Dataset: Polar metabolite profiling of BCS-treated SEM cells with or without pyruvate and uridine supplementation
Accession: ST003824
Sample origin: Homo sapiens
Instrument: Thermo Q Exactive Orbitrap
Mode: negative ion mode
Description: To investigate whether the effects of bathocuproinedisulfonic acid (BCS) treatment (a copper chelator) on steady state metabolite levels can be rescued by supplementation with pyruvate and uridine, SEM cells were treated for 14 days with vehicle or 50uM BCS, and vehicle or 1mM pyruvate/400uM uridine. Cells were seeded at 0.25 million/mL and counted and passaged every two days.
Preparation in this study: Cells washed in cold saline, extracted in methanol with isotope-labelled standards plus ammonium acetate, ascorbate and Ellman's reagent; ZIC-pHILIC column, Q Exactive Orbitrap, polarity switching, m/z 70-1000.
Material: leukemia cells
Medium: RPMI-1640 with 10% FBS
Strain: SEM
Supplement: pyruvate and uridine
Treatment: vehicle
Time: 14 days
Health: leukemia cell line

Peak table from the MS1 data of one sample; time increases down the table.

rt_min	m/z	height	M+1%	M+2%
7.28	197.030	3.7e5	-	-
7.28	207.051	2.6e5	-	-
7.28	334.989	1.7e5	-	-
7.28	219.014	1.5e5	-	-
7.28	275.040	1.2e5	-	-
7.28	307.969	1.2e5	-	-
7.28	296.476	1.1e5	-	-
7.28	298.003	1.1e5	-	-
7.28	573.015	7.1e4	-	-
7.28	155.071	7.1e4	-	-
7.28	378.031	6.8e4	-	-
7.30	502.980	1.4e5	-	-
7.30	305.051	7.0e4	-	-
7.31	392.036	1.5e6	29	4
7.31	423.059	6.0e5	-	-
7.31	245.039	4.1e5	-	-
7.31	319.987	2.4e5	-	-
7.31	227.202	2.2e5	-	-
7.31	170.008	2.0e5	-	-
7.31	137.036	1.8e5	-	-
7.31	111.020	1.1e5	-	-
7.31	209.003	8.8e4	-	-
7.31	421.002	8.6e4	-	-
7.31	103.040	8.3e4	-	-
7.31	293.996	7.8e4	-	-
7.31	323.006	7.8e4	-	-
7.31	402.107	7.3e4	-	-
7.31	177.092	6.8e4	-	-
7.31	118.030	6.7e4	-	-
7.31	387.018	6.5e4	-	-
7.32	242.028	1.3e6	-	-
7.32	405.028	3.8e5	-	-
7.32	343.029	1.2e5	14	-
7.32	360.995	1.1e5	-	-
7.33	367.006	2.0e5	-	-
7.33	278.013	1.9e5	-	-
7.33	382.984	1.5e5	-	-
7.33	265.056	1.4e5	-	-
7.33	525.045	7.5e4	-	-
7.35	275.013	1.4e6	-	-
